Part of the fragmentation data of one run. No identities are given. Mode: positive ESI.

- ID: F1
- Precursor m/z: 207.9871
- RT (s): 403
ProductMz;I
84.9661;100
86.9597;6
102.9774;10
119.0387;5
120.9663;5
125.9923;10
148.0807;5
149.9974;5
158.9750;4
162.9745;4
166.9720;6
172.9714;6
174.9892;86
184.9429;4
184.9748;36
187.9586;5
201.9604;6
203.9352;4

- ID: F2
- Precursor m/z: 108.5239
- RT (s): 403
ProductMz;I
78.0064;9
84.0108;13
86.0151;26
86.9839;8
87.0112;86
88.1009;6
90.9553;17
90.9950;7
92.9544;5
93.0208;9
95.0155;21
96.0161;100
97.0187;20
99.9542;15
105.0054;7
105.0217;9
106.0195;9
106.9693;7

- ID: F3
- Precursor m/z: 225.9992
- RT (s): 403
ProductMz;I
98.9885;19
113.9715;18
117.9830;17
118.9497;19
119.9824;29
131.9741;16
136.9578;44
138.9668;17
144.9767;23
156.9799;51
163.9442;22
174.9890;100
176.9844;22
178.9849;24
181.9571;24
184.9532;30
184.9745;94
193.0009;30

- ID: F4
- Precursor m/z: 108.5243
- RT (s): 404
ProductMz;I
78.0074;18
86.0139;20
87.0125;91
88.0126;13
90.9548;11
95.0187;32
95.9840;6
96.0157;100
96.0449;6
96.0795;8
97.0161;24
97.0346;8
99.9510;6
100.9493;9
101.9486;6
104.0029;10
105.0212;24
106.0223;8

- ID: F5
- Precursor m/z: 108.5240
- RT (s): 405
ProductMz;I
75.0083;29
78.0066;22
81.0428;20
83.9977;22
86.0157;18
87.0122;100
88.0091;11
95.0181;59
95.8704;8
96.0164;80
97.0733;18
98.0135;20
103.9977;21
105.0209;59
106.0208;18

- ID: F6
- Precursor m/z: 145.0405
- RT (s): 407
ProductMz;I
81.0002;33
84.9680;12
89.0007;6
97.0143;30
99.0091;25
100.9606;7
103.9769;8
104.0128;8
118.9984;8
120.0272;6
120.9856;20
121.9731;48
122.0246;100
124.0190;9
133.9878;9
139.8305;11
140.0343;13
142.9894;15

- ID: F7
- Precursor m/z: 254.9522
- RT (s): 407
ProductMz;I
84.9660;50
102.9842;14
113.9753;19
145.0137;20
169.9363;38
178.9320;23
183.9181;19
186.9407;18
196.9368;20
201.9277;40
203.9414;100
204.9477;58
213.9290;61
214.9194;17
231.9329;22
234.9495;64
250.9426;16
252.9553;45

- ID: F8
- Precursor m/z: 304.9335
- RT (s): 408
ProductMz;I
84.9670;13
95.0516;10
133.9788;8
147.9987;9
159.0096;8
190.8756;8
224.9447;11
234.9567;12
245.8974;19
251.9079;9
253.9321;8
256.8979;8
263.9073;100
265.9037;9
267.9123;7
273.8794;10
281.9154;24
287.2217;7

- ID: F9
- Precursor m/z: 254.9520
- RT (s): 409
ProductMz;I
84.9659;17
88.0882;8
165.9067;9
168.9267;14
171.9955;8
177.9230;10
178.9266;11
185.9308;14
186.9373;10
192.9919;8
201.9252;9
203.9180;12
203.9414;42
204.9444;17
213.9260;15
234.9520;100
252.9504;23
252.9633;26

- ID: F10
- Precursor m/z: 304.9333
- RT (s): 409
ProductMz;I
90.9524;9
149.0428;7
200.9488;7
202.8977;9
216.9083;9
237.8802;22
246.9114;7
255.8922;18
256.8897;9
262.9148;9
263.9074;100
264.9098;21
268.8978;10
268.9406;9
275.9061;7
276.8935;7
281.9173;14
282.9123;8

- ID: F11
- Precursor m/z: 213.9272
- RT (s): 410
ProductMz;I
84.9673;100
102.9776;13
104.9647;4
115.0605;5
121.9573;4
128.9917;4
130.9356;4
144.0040;6
158.9352;4
163.9588;5
169.1792;5
174.9866;8
176.9086;5
176.9457;5
186.9383;9
189.9552;6
204.9509;17
213.9235;11

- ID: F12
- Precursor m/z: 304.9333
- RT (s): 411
ProductMz;I
190.8892;9
198.8894;9
224.9252;13
225.8911;9
229.8842;10
245.8983;11
247.9000;11
254.9247;12
260.9197;19
261.9157;17
262.9123;15
263.9053;100
264.9100;20
265.8924;10
272.9295;10
274.8831;10
281.9131;21
287.9203;13

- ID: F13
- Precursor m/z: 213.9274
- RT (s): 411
ProductMz;I
79.0286;9
84.9663;100
102.9772;47
112.9366;11
125.9913;10
139.9699;9
149.0179;14
158.9353;14
168.9387;9
172.9764;10
174.9916;26
179.9278;10
183.9200;11
186.9430;11
187.9407;8
197.9446;10
204.9517;32
213.9270;10

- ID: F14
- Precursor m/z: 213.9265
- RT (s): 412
ProductMz;I
79.0310;5
84.9669;100
102.9763;25
118.9340;5
120.9841;7
134.9927;4
141.9625;5
158.9936;4
166.9601;4
168.9294;13
169.9373;4
174.9892;12
176.9430;10
177.9717;5
186.9379;17
201.9281;5
203.9446;11
204.9531;8

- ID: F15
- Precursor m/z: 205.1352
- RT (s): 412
ProductMz;I
84.9452;11
84.9664;100
120.9876;13
122.9768;11
125.0100;15
130.9736;13
154.9703;11
155.9690;12
156.9762;31
160.1173;12
168.9829;12
174.9873;52
178.9566;15
181.0132;17
184.9572;13
186.9446;12
187.9552;13
189.0688;11

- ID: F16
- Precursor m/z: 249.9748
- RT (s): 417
ProductMz;I
107.9601;16
131.9906;14
145.9703;18
156.9779;19
174.9842;52
178.9233;13
183.2208;14
184.9731;24
185.9171;16
186.9550;13
198.9628;13
203.9420;100
204.9502;21
204.9875;15
205.9383;13
208.9473;19
226.9599;29
234.9626;26

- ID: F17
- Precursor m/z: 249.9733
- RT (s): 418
ProductMz;I
90.9491;10
102.9765;10
120.9762;11
156.9818;12
167.9201;24
168.9320;14
174.9915;25
184.9769;19
185.9310;22
186.9409;21
187.9325;13
191.9479;21
200.9435;10
203.9423;100
204.9449;26
205.9358;15
208.9420;10
226.9576;18

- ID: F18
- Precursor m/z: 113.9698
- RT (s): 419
ProductMz;I
74.9490;4
90.0096;4
90.9543;100
98.0720;4
99.0108;3
100.9507;23
108.9641;18
110.9698;6
113.9733;3

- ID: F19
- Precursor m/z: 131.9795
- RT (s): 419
ProductMz;I
84.0845;17
86.1047;100
88.0201;16
90.9552;67
90.9993;14
97.0017;13
97.0160;20
99.0095;83
101.0694;13
105.0168;13
106.0006;16
106.0337;12
107.0229;16
108.9645;27
115.0110;15
121.0392;14
122.0317;32
127.0225;19

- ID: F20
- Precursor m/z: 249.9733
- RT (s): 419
ProductMz;I
133.9770;13
148.9548;11
156.9813;12
167.9186;24
183.9368;12
185.9307;47
186.9362;35
187.9333;11
191.9592;13
196.9581;13
198.9320;16
203.9443;100
204.9467;26
205.9409;14
208.9456;16
224.9468;13
226.9601;32
234.9573;26

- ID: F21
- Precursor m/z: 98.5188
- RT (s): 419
ProductMz;I
75.0049;13
87.0121;93
88.9588;9
90.9546;19
92.9394;12
92.9529;7
96.0017;17
96.0174;100

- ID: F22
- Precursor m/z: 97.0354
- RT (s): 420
ProductMz;I
84.0120;19
86.0138;49
86.9729;8
87.0126;100
90.9558;30
94.0140;23

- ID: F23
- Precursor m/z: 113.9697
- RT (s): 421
ProductMz;I
89.9634;6
90.9539;100
92.9509;13
92.9857;3
93.0878;3
93.1240;3
100.0136;19
100.9483;31
106.9711;6
108.0163;5
108.9651;40
109.9692;5
113.9674;6

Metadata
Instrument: impact
Run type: blank
Method: LC-MS C18 positive ESI, maXis Impact
Keywords: Chagas, fecal, Trypanosoma cruzi
